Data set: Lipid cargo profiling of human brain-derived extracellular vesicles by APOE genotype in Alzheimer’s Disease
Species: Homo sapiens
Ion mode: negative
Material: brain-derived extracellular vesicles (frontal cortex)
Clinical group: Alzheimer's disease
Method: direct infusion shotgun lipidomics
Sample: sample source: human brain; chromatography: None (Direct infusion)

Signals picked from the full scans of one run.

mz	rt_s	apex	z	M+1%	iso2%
805.521	7	1.1e5	-	-	-
874.674	7	1.1e5	-	-	-
783.537	7	1.0e5	-	-	-
741.472	7	9.7e4	-	-	-
803.582	7	9.2e4	-	-	-
833.649	7	9.1e4	-	-	-
682.527	7	8.2e4	-	-	-
564.294	7	8.2e4	-	-	-
772.519	8	1.1e5	-	-	-
912.568	8	8.2e4	-	-	-
822.634	9	1.1e5	-	-	-
841.537	9	1.1e5	-	-	-
565.334	9	1.0e5	-	-	-
891.689	9	8.0e4	-	-	-
729.527	9	1.2e5	-	-	-
688.267	9	1.0e5	-	-	-
788.507	9	8.4e4	-	-	-
602.177	10	8.0e4	-	-	-
669.579	10	9.2e4	-	-	-
886.654	11	1.3e5	-	-	-
891.606	11	1.2e5	-	-	-
886.510	11	1.2e5	-	-	-
832.608	11	1.1e5	-	-	-
870.660	11	1.0e5	-	-	-
753.506	11	9.5e4	-	-	-
727.474	11	9.4e4	-	-	-
856.645	11	9.0e4	-	-	-
661.547	11	8.8e4	-	-	-
607.362	11	8.8e4	-	-	-
594.342	11	8.7e4	-	-	-
828.538	11	8.1e4	-	-	-
818.629	11	1.3e5	-	-	-
574.497	11	1.3e5	-	-	-
837.624	11	1.2e5	-	-	-
650.368	11	1.1e5	-	-	-
799.532	11	1.1e5	-	-	-
877.655	11	1.0e5	-	-	-
916.521	11	9.7e4	-	-	-
899.531	12	1.0e5	-	-	-
701.495	12	9.7e4	-	-	-
700.485	13	7.8e4	-	-	-
828.507	14	7.3e4	-	-	-
592.362	15	1.1e5	-	-	-
900.527	15	1.1e5	-	-	-
699.981	15	1.1e5	-	-	-
838.526	15	1.1e5	-	-	-
761.554	15	1.1e5	-	-	-
707.539	15	1.1e5	-	-	-
562.315	15	9.6e4	-	-	-
898.545	15	7.8e4	-	-	-
828.578	15	1.4e5	-	-	-
793.504	15	1.3e5	-	-	-
781.538	15	1.2e5	-	-	-
727.475	15	1.1e5	-	-	-
851.528	15	8.4e4	-	-	-
729.544	15	8.1e4	-	-	-
845.631	16	7.9e4	-	-	-
563.336	16	1.4e5	-	-	-
817.505	16	1.2e5	-	-	-
756.556	16	1.2e5	-	-	-
634.337	16	1.2e5	-	-	-
870.515	16	1.2e5	-	-	-
584.518	16	1.0e5	-	-	-
821.489	16	9.5e4	-	-	-
843.521	16	8.4e4	-	-	-
682.574	16	8.0e4	-	-	-
687.608	17	9.8e4	-	-	-
869.555	17	9.4e4	-	-	-
647.466	17	7.1e4	-	-	-
661.547	17	7.8e4	-	-	-
703.507	18	1.4e5	-	-	-
812.509	18	1.4e5	-	-	-
832.609	18	1.1e5	-	-	-
868.535	18	1.4e5	-	-	-
974.789	18	9.3e4	-	-	-
890.687	19	1.2e5	-	-	-
889.571	19	1.0e5	-	-	-
778.560	19	8.2e4	-	-	-
949.566	19	1.4e5	-	-	-
877.655	19	1.1e5	-	-	-
762.507	19	1.1e5	-	-	-
912.568	19	9.0e4	-	-	-
856.498	19	8.6e4	-	-	-
682.527	19	8.2e4	-	-	-
870.552	19	8.0e4	-	-	-
655.563	20	9.3e4	-	-	-
808.512	21	1.4e5	-	-	-
842.550	21	1.2e5	-	-	-
830.592	21	8.4e4	-	-	-
899.530	21	1.0e5	-	-	-
740.012	21	7.3e4	-	-	-
784.511	22	1.4e5	-	-	-
919.675	22	1.4e5	-	-	-
859.628	22	1.0e5	-	-	-
614.529	22	8.9e4	-	-	-
870.515	22	1.3e5	-	-	-
657.505	22	7.8e4	-	-	-
716.298	22	7.8e4	-	-	-
828.538	22	7.7e4	-	-	-
700.486	22	7.5e4	-	-	-
799.567	23	8.8e4	-	-	-
854.555	23	6.7e4	-	-	-
850.667	24	1.2e5	-	-	-
753.506	24	1.1e5	-	-	-
583.287	24	7.9e4	-	-	-
698.604	25	1.2e5	-	-	-
808.528	25	1.1e5	-	-	-
870.624	25	7.6e4	-	-	-
607.363	25	7.5e4	-	-	-
851.659	26	1.3e5	-	-	-
868.608	26	1.3e5	-	-	-
797.534	26	1.3e5	-	-	-
847.663	26	1.2e5	-	-	-
779.521	26	1.0e5	-	-	-
627.533	26	8.9e4	-	-	-
835.647	26	8.7e4	-	-	-
872.532	26	8.4e4	-	-	-
769.519	26	1.1e5	-	-	-
783.537	26	1.0e5	-	-	-
700.602	26	9.1e4	-	-	-
799.533	27	9.6e4	-	-	-
619.918	27	1.1e5	-	-	-
745.559	28	1.4e5	-	-	-
652.480	28	1.2e5	-	-	-
660.524	28	9.7e4	-	-	-
761.553	28	9.4e4	-	-	-
688.267	28	8.4e4	-	-	-
578.275	28	9.7e4	-	-	-
872.640	28	7.9e4	-	-	-
622.373	28	7.7e4	-	-	-
740.012	29	1.0e5	-	-	-
650.368	29	1.0e5	-	-	-
947.515	29	9.6e4	-	-	-
851.528	29	9.1e4	-	-	-
860.657	29	8.1e4	-	-	-
838.524	30	1.1e5	-	-	-
727.529	30	1.1e5	-	-	-
843.520	30	9.9e4	-	-	-
700.486	30	7.8e4	-	-	-
701.495	30	1.1e5	-	-	-
847.627	30	9.9e4	-	-	-
715.571	30	7.6e4	-	-	-
725.513	31	1.3e5	-	-	-
842.549	31	1.1e5	-	-	-
564.295	31	1.0e5	-	-	-
830.555	31	9.0e4	-	-	-
936.939	31	8.8e4	-	-	-
870.552	31	8.8e4	-	-	-
828.539	31	8.4e4	-	-	-
729.545	31	8.2e4	-	-	-
814.597	31	7.5e4	-	-	-
657.505	31	7.3e4	-	-	-
648.352	31	7.3e4	-	-	-
870.624	31	6.4e4	-	-	-
782.567	31	9.2e4	-	-	-
741.472	31	8.3e4	-	-	-
647.466	31	7.5e4	-	-	-
826.560	32	1.2e5	-	-	-
845.611	32	9.6e4	-	-	-
559.287	32	9.5e4	-	-	-
756.555	32	9.0e4	-	-	-
736.405	32	8.5e4	-	-	-
950.535	32	6.7e4	-	-	-
729.527	33	1.0e5	-	-	-
865.504	33	1.0e5	-	-	-
805.522	33	1.0e5	-	-	-
620.357	33	7.7e4	-	-	-
821.489	34	7.5e4	-	-	-
866.521	34	1.3e5	-	-	-
851.659	34	6.4e4	-	-	-
752.560	35	1.3e5	-	-	-
838.596	35	1.3e5	-	-	-
784.512	35	1.2e5	-	-	-
916.620	35	9.8e4	-	-	-
974.789	35	8.6e4	-	-	-
608.321	35	8.5e4	-	-	-
880.610	36	1.1e5	-	-	-
788.583	36	9.4e4	-	-	-
874.583	36	6.7e4	-	-	-
700.989	37	1.1e5	-	-	-
782.568	37	8.7e4	-	-	-
886.654	38	1.0e5	-	-	-
794.568	38	9.3e4	-	-	-
859.628	38	8.2e4	-	-	-
819.537	39	1.4e5	-	-	-
797.534	39	1.0e5	-	-	-
860.674	39	8.2e4	-	-	-
799.552	39	7.7e4	-	-	-
960.937	39	9.7e4	-	-	-
826.941	39	8.6e4	-	-	-
872.566	39	8.4e4	-	-	-
947.515	39	7.9e4	-	-	-
799.533	39	7.6e4	-	-	-
701.997	40	9.5e4	-	-	-
830.593	40	8.6e4	-	-	-
867.522	40	1.2e5	-	-	-
565.334	40	9.5e4	-	-	-
965.561	41	8.9e4	-	-	-
881.501	41	7.3e4	-	-	-
650.368	41	9.0e4	-	-	-
